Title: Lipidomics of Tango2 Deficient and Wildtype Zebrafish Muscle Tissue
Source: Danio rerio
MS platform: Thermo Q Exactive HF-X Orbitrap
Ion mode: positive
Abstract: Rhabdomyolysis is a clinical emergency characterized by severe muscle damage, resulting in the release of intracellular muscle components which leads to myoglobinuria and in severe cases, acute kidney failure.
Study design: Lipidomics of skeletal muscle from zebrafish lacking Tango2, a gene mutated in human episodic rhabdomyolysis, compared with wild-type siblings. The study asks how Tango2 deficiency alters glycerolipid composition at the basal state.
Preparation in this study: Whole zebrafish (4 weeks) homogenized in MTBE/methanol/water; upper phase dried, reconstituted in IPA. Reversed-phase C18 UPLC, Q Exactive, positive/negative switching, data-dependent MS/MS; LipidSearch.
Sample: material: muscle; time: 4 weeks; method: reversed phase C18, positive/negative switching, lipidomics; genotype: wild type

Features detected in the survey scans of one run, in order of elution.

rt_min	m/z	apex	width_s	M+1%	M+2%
14.01	531.4408	7.1e6	12	36	-
14.01	567.4412	6.0e6	5	-	-
14.01	836.6830	5.8e6	12	-	-
14.01	510.4602	3.8e6	8	-	-
14.01	1503.4087	2.8e6	67	-	-
14.01	787.6795	2.7e6	11	-	-
14.04	559.4722	3.4e7	13	43	-
14.04	585.4879	3.0e7	12	41	-
14.04	903.6850	1.9e7	9	71	26
14.04	1143.3693	1.6e7	5	93	68
14.04	1142.3681	1.3e7	5	-	-
14.04	938.7821	1.1e7	9	66	-
14.04	815.8572	4.4e6	7	-	-
14.04	780.5541	2.7e6	23	-	-
14.04	1498.9847	2.7e6	11	-	-
14.04	1447.9664	2.7e6	11	-	-
14.04	369.4287	2.6e6	97	-	-
14.06	839.7127	3.1e7	15	-	-
14.06	861.6944	2.8e7	11	68	-
14.06	583.4723	1.8e7	12	40	-
14.06	911.7113	1.2e7	12	76	-
14.06	912.7657	7.2e6	11	59	-
14.06	493.4253	6.0e6	9	-	-
14.06	927.6835	4.9e6	9	48	-
14.08	766.6920	1.8e7	9	54	17
14.08	740.6765	1.4e7	7	43	-
14.08	937.7254	1.3e7	9	55	-
14.08	835.6786	1.0e7	12	-	-
14.08	877.6704	1.0e7	8	53	-
14.08	1250.1380	6.9e6	8	95	-
14.08	467.4094	5.8e6	9	-	-
14.08	1722.4689	5.6e6	207	-	-
14.08	953.7001	4.6e6	8	69	-
14.08	1572.4301	3.1e6	85	-	-
14.08	1473.9796	2.8e6	47	82	-
14.08	988.7991	2.8e6	7	-	-
14.08	619.5293	1.9e6	11	-	-
14.10	557.4567	2.9e7	11	31	-
14.10	521.4568	2.7e7	11	37	-
14.10	519.4410	2.4e7	7	31	-
